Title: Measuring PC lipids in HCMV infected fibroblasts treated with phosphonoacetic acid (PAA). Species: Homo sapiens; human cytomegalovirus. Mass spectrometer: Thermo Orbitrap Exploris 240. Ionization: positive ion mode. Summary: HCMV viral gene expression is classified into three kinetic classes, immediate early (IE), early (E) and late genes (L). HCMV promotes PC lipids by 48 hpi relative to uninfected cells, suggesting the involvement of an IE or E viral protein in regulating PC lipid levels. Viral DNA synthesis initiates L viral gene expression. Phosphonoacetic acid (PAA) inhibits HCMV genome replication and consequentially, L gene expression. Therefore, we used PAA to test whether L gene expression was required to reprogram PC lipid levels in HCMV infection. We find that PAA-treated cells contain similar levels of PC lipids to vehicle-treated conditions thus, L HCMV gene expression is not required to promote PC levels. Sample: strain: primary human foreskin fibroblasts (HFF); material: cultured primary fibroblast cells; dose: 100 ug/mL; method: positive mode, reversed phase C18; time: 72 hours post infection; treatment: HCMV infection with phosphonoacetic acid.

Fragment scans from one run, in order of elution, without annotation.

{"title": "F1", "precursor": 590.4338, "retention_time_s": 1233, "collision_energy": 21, "productMz": [66.9459, 102.1278, 119.1398, 153.1868, 158.0391, 163.8954, 195.9177, 300.1373, 318.1222, 326.8387, 341.6558, 474.1645, 590.4321], "y": [13, 100, 12, 12, 12, 14, 14, 13, 13, 13, 13, 14, 27]}

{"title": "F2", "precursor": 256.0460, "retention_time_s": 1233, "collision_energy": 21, "productMz": [125.1074, 157.0792, 194.0092, 256.0460], "y": [9, 7, 61, 100]}

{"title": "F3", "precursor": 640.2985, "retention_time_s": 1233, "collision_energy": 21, "productMz": [69.9093, 76.9811, 83.9607, 102.1277, 103.1312, 202.2257, 219.0913, 301.9302, 374.7093, 516.0408, 516.0895], "y": [18, 17, 15, 100, 18, 18, 17, 15, 17, 18, 15]}

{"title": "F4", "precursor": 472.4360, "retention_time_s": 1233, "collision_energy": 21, "productMz": [96.0697, 102.1276, 188.8374, 230.2745], "y": [99, 100, 83, 86]}

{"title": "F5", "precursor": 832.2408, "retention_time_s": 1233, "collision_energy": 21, "productMz": [170.1906, 239.0945, 281.0515, 299.0618, 355.0701, 415.0371, 429.0868, 503.1070, 517.9388, 557.0988, 832.2389], "y": [9, 8, 8, 19, 43, 8, 9, 5, 5, 6, 100]}

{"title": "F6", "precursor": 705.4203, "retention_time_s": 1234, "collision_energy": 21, "productMz": [77.0668, 87.4313, 98.6255, 121.2239, 141.5925, 143.2691, 193.8405], "y": [74, 79, 100, 87, 86, 86, 86]}

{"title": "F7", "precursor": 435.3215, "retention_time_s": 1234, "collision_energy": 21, "productMz": [66.0100, 67.0671, 91.9424, 112.9658, 121.9968, 129.0242, 136.0683, 184.8695, 202.0898, 212.1508, 241.8363, 249.9556, 346.3842, 435.3255], "y": [25, 24, 24, 26, 22, 28, 21, 25, 45, 24, 22, 23, 30, 100]}

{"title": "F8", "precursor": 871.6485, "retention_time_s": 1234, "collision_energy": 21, "productMz": [209.2014, 287.2188, 345.3936, 387.2486, 392.9846, 871.6537], "y": [100, 8, 9, 7, 8, 13]}

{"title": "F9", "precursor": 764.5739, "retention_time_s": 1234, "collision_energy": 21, "productMz": [92.0219, 101.0808, 102.1278, 103.1310, 105.0959, 132.8568, 283.9874, 339.3086, 364.2868, 652.8864, 738.5265], "y": [14, 13, 100, 30, 14, 13, 12, 13, 15, 15, 13]}

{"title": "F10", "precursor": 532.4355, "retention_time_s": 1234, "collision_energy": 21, "productMz": [62.9417, 95.1231, 108.8697, 111.9757, 142.1227, 295.9095, 301.9234, 432.2845, 434.0109], "y": [24, 20, 22, 21, 100, 24, 24, 24, 23]}

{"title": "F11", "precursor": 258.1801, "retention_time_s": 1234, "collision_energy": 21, "productMz": [190.1761, 196.0055, 258.1787], "y": [4, 6, 100]}

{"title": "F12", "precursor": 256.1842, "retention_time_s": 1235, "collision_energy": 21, "productMz": [125.1072, 194.0093, 256.1840], "y": [1, 4, 100]}

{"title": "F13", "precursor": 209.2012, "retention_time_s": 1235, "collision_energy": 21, "productMz": [149.0233, 167.0338, 209.2010], "y": [3, 1, 100]}

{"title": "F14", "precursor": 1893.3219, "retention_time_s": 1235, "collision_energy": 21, "productMz": [157.3994, 159.3817, 192.6439, 403.6692, 551.2269, 553.7387, 568.3945, 573.8665, 834.1618, 1656.6711], "y": [77, 81, 80, 79, 98, 74, 85, 80, 90, 100]}

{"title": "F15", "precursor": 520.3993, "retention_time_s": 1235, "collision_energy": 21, "productMz": [102.1278, 107.9293, 135.8347, 167.8882, 168.0470, 358.1603], "y": [100, 49, 51, 60, 47, 54]}

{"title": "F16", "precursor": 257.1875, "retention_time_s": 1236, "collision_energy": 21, "productMz": [54.0558, 62.0941, 118.0676, 118.1228, 195.0126, 257.1875], "y": [1, 1, 1, 1, 2, 100]}

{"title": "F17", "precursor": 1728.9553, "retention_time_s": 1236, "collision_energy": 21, "productMz": [379.2261, 382.9623, 486.2970, 572.8748, 1136.9558, 1156.3329, 1156.5884, 1697.5139], "y": [81, 87, 80, 98, 83, 100, 83, 93]}

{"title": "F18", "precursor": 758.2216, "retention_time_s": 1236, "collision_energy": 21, "productMz": [100.9827, 149.0447, 184.0738, 209.7806, 239.0945, 281.0507, 283.0495, 299.0619, 300.0629, 301.0595, 343.0168, 355.0708, 359.0299, 417.0363, 428.2827, 431.0873, 455.5366], "y": [22, 27, 30, 22, 24, 34, 31, 100, 25, 31, 25, 25, 35, 41, 21, 27, 26]}

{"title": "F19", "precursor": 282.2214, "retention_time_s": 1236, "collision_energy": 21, "productMz": [142.0725, 170.0494, 230.9244, 243.9005, 282.2216], "y": [5, 4, 5, 5, 100]}

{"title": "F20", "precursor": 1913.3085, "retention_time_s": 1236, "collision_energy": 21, "productMz": [186.4281, 222.8800, 253.8546, 465.5961, 610.2855, 628.6707, 1170.3757, 1310.3347, 1332.6851], "y": [49, 45, 44, 45, 43, 53, 49, 100, 51]}

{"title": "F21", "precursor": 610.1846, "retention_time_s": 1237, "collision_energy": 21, "productMz": [74.0965, 123.9961, 221.0839, 284.0305, 285.0107, 342.0195, 355.0698, 415.0375, 489.0558, 537.5324, 610.1839], "y": [12, 13, 16, 12, 13, 11, 89, 17, 13, 18, 100]}

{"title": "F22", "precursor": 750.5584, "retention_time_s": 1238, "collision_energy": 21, "productMz": [88.1120, 750.5581], "y": [100, 53]}

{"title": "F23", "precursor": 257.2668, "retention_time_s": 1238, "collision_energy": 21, "productMz": [84.0855, 117.0692, 165.0942, 190.0061, 194.2342, 195.0127, 196.0053, 215.8046, 257.2668], "y": [1, 1, 1, 1, 1, 3, 2, 1, 100]}

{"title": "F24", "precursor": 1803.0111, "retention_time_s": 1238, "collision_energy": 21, "productMz": [157.8674, 171.0042, 180.5750, 192.6938, 260.4397, 263.5579, 432.0807, 438.1177, 469.3902, 768.1634], "y": [81, 80, 82, 96, 100, 88, 82, 78, 92, 87]}

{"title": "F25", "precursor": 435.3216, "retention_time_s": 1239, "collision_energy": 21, "productMz": [62.1425, 77.6471, 148.7529, 162.0656, 172.7482, 377.5696], "y": [84, 96, 94, 100, 80, 88]}

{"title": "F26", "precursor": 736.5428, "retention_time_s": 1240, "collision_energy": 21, "productMz": [88.1122, 94.9221, 170.8899, 221.2735, 263.0008, 304.3263, 495.2685, 551.3275, 607.3900, 645.8954, 663.4482, 678.0815, 685.9671, 736.5422], "y": [3, 3, 3, 3, 3, 3, 3, 8, 11, 3, 14, 3, 3, 100]}

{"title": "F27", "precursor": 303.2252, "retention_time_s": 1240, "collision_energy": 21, "productMz": [88.1120, 96.8729, 102.1277], "y": [8, 7, 100]}

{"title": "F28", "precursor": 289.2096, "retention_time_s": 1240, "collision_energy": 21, "productMz": [88.1121, 102.1277, 199.0447, 258.2207], "y": [100, 16, 12, 16]}

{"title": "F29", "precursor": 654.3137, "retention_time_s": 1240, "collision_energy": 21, "productMz": [88.1120, 139.1831, 150.0865, 167.1025, 215.8616, 340.0715, 348.7664, 382.8838, 442.3817, 566.5681, 600.2208], "y": [100, 17, 17, 16, 15, 15, 16, 20, 15, 16, 18]}

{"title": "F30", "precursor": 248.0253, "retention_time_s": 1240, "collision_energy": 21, "productMz": [65.6294, 78.2642, 80.4106, 115.6393, 127.4266, 174.9726, 196.6996, 228.5831, 248.0254], "y": [5, 4, 4, 4, 4, 15, 5, 4, 100]}

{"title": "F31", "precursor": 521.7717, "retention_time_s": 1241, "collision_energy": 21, "productMz": [70.0765, 102.1280, 123.9642, 165.1500, 330.8448, 332.6675, 407.0674, 444.1484, 521.7750], "y": [37, 40, 35, 35, 100, 49, 42, 41, 85]}

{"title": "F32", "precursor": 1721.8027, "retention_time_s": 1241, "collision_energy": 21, "productMz": [186.3341, 207.2747, 207.6545, 245.6034, 612.6362, 655.5014, 682.3344, 787.4756, 845.3058, 1713.8009], "y": [81, 85, 79, 80, 91, 94, 90, 91, 99, 100]}

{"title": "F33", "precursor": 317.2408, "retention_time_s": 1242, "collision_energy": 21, "productMz": [102.1277, 157.0087, 202.1807], "y": [100, 8, 9]}

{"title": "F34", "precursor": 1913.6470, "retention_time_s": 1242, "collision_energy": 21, "productMz": [534.3544, 1002.6978, 1132.4465, 1296.3844], "y": [76, 100, 87, 83]}

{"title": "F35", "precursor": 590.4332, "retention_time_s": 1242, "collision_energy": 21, "productMz": [102.1278, 140.1747, 207.0659, 221.8212, 286.0209, 322.2704, 330.8446, 412.9561, 590.4284], "y": [100, 20, 17, 16, 19, 19, 32, 19, 29]}

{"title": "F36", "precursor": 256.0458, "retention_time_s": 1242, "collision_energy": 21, "productMz": [125.1072, 194.0092, 256.0459], "y": [8, 63, 100]}

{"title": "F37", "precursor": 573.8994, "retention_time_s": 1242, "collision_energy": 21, "productMz": [102.1280, 221.7596, 236.8313, 318.1844, 498.0366], "y": [100, 89, 82, 95, 84]}

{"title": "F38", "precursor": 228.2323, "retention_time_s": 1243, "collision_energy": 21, "productMz": [168.1747, 228.2322], "y": [17, 100]}

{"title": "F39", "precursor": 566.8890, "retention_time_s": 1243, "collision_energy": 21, "productMz": [158.9639, 179.9637, 228.7740, 281.2941, 282.2804, 282.2987, 283.2834, 297.3039, 299.3058, 300.3094, 309.3264, 310.3100, 311.3144, 328.3391, 352.8197, 430.9114, 476.7699, 526.6011], "y": [44, 44, 42, 44, 94, 94, 70, 42, 100, 58, 51, 61, 71, 78, 57, 49, 50, 42]}

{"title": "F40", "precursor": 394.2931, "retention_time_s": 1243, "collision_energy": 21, "productMz": [143.9904, 150.0265, 189.1599, 199.8432, 209.1174, 242.2147, 283.2648], "y": [57, 69, 48, 42, 100, 47, 44]}

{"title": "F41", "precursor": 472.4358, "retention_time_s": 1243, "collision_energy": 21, "productMz": [52.0525, 102.1278, 123.8698, 152.0678, 155.8879, 252.8662, 263.0197, 394.4014, 419.0238], "y": [31, 100, 32, 35, 34, 31, 37, 35, 40]}

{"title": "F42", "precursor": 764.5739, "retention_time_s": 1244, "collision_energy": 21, "productMz": [102.1277, 764.5739], "y": [100, 36]}

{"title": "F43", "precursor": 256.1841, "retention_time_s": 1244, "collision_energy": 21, "productMz": [88.0756, 125.1076, 194.0093, 256.1841], "y": [1, 1, 4, 100]}

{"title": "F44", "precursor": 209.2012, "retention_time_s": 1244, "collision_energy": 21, "productMz": [149.0233, 167.0338, 209.2010], "y": [4, 1, 100]}

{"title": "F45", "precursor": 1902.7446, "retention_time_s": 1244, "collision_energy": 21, "productMz": [207.4095, 373.4846, 625.8934, 1090.7960, 1675.4031], "y": [95, 85, 89, 87, 100]}

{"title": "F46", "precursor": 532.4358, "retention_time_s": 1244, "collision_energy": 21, "productMz": [68.3958, 73.4416, 78.1919, 125.7915, 142.1226, 142.1590, 165.7818, 201.9120, 208.4928], "y": [24, 25, 27, 23, 100, 30, 25, 26, 24]}

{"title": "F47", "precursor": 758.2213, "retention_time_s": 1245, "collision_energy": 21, "productMz": [149.0449, 156.0067, 169.1482, 221.0839, 239.0952, 281.0514, 299.0613, 341.0178, 355.0701, 358.1534, 359.0290, 415.0366, 429.0882, 503.1071, 758.2218], "y": [6, 3, 3, 7, 8, 12, 32, 8, 16, 3, 22, 14, 13, 12, 100]}

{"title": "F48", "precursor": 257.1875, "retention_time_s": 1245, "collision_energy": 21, "productMz": [85.0993, 93.9586, 118.1374, 195.0127, 196.0065, 257.1875], "y": [1, 1, 1, 2, 1, 100]}

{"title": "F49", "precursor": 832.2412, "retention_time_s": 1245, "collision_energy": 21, "productMz": [113.9351, 160.9016, 195.0118, 214.0568, 221.0845, 231.8358, 281.0511, 295.8136, 299.0621, 355.0702, 359.0271, 415.0365, 429.0886, 468.8082, 741.4475, 832.2402], "y": [6, 6, 6, 7, 9, 6, 10, 6, 22, 48, 7, 11, 9, 6, 7, 100]}

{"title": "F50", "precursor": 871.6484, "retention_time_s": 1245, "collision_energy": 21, "productMz": [181.8623, 200.0287, 203.2045, 209.2011, 416.6990, 481.3468], "y": [8, 8, 8, 100, 8, 10]}

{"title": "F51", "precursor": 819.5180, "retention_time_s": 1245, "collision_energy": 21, "productMz": [156.1752, 164.0842, 227.9284, 248.9086, 310.7855], "y": [100, 85, 83, 78, 74]}

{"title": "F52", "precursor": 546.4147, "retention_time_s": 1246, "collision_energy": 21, "productMz": [71.8883, 156.1384, 163.0588, 190.8632, 544.4797], "y": [23, 100, 22, 22, 30]}

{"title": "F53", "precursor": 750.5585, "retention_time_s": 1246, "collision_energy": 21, "productMz": [88.1120, 750.5581], "y": [100, 54]}

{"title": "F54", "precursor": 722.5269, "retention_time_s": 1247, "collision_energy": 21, "productMz": [75.9464, 106.9936, 124.1533, 130.8411, 169.0334, 216.1753, 286.9289, 401.9898, 495.2663, 551.3280, 607.3898, 663.4539, 722.5270], "y": [3, 2, 3, 2, 2, 3, 2, 2, 10, 19, 30, 30, 100]}

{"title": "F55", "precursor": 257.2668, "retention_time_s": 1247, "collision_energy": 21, "productMz": [67.9624, 169.9900, 184.2311, 195.0126, 196.0048, 257.2668], "y": [1, 1, 1, 4, 1, 100]}

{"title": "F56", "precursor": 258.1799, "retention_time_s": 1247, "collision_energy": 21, "productMz": [58.0265, 98.1307, 101.9706, 196.0045, 221.1009, 258.1791], "y": [3, 3, 3, 6, 3, 100]}

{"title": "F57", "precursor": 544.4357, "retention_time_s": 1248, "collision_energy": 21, "productMz": [130.8284, 227.0842, 259.1733, 330.8341, 525.5794], "y": [71, 100, 76, 85, 72]}

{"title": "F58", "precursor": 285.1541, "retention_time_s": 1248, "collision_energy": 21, "productMz": [78.9427, 92.9058, 116.9662, 159.0132, 201.0599, 226.1913, 241.0917, 243.1065, 285.1540], "y": [7, 7, 34, 60, 47, 6, 25, 72, 100]}

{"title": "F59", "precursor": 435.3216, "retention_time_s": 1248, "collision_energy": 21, "productMz": [71.0434, 147.8109, 291.8342, 376.2827, 424.8540, 435.3253], "y": [21, 26, 24, 21, 27, 100]}

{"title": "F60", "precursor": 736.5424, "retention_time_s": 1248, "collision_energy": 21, "productMz": [113.9982, 136.9960, 155.9223, 366.1747, 411.1281, 420.8446, 479.0900, 495.2647, 551.3274, 607.3920, 663.4530, 736.5424], "y": [3, 3, 3, 3, 3, 3, 3, 4, 8, 12, 11, 100]}

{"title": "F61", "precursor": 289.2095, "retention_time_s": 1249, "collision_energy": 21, "productMz": [50.3787, 86.6011, 88.1121, 97.9479, 102.3382, 102.6682, 110.7333, 120.3440, 173.0578, 177.2876], "y": [9, 9, 100, 10, 10, 10, 9, 9, 9, 9]}

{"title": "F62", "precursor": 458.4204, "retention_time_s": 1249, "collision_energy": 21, "productMz": [85.1011, 88.1123, 104.1418, 119.0445, 233.7358, 282.7690, 330.0256, 347.1337, 380.8952, 406.1876], "y": [74, 76, 71, 79, 86, 92, 75, 75, 100, 81]}

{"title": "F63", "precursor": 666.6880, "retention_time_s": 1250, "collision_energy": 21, "productMz": [82.9447, 102.1277, 130.0200, 205.8503, 279.1598, 298.1502, 299.7660, 342.7198, 565.5665, 610.3999, 666.6885], "y": [4, 100, 4, 5, 4, 5, 4, 4, 13, 7, 19]}
